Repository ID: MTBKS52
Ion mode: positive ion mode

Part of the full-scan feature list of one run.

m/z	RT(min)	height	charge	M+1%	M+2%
445.308	7.92	1.0e1	-	-	-
100.016	7.92	9.0e0	-	-	-
488.299	7.92	8.1e0	-	-	-
283.248	7.93	5.2e1	-	-	-
111.525	7.93	1.1e1	-	-	-
158.011	7.93	9.9e0	-	-	-
513.296	7.94	3.9e1	-	-	-
186.964	7.94	3.4e1	-	-	-
299.246	7.94	3.0e1	-	-	-
102.094	7.94	2.0e1	-	-	-
529.284	7.94	1.4e1	-	-	-
636.251	7.95	3.5e1	-	-	-
141.002	7.95	1.2e1	-	-	-
607.313	7.96	5.2e1	-	-	-
547.307	7.96	3.4e1	-	-	-
284.255	7.96	1.6e1	-	-	-
201.012	7.97	2.7e1	-	-	-
112.961	7.97	1.3e1	-	-	-
293.224	7.97	9.1e0	-	-	-
642.252	7.97	8.1e0	-	-	-
738.184	7.97	9.1e0	-	-	-
311.131	7.98	1.1e1	-	-	-
110.023	7.99	2.6e1	-	-	-
684.271	7.99	1.6e1	-	-	-
569.338	8.00	1.9e1	-	-	-
565.319	8.01	2.3e1	-	-	-
679.279	8.01	2.0e1	-	-	-
100.512	8.01	1.7e1	-	-	-
115.973	8.03	1.8e1	-	-	-
111.524	8.04	1.5e1	-	-	-
155.003	8.05	4.1e1	-	-	-
112.525	8.05	8.2e0	-	-	-
130.016	8.06	9.1e0	-	-	-
186.968	8.07	3.2e1	-	-	-
182.991	8.07	2.9e1	-	-	-
257.228	8.08	1.1e1	-	-	-
301.266	8.09	3.3e1	-	-	-
115.967	8.13	1.7e1	-	-	-
143.964	8.14	1.5e1	-	-	-
112.021	8.17	4.2e1	-	-	-
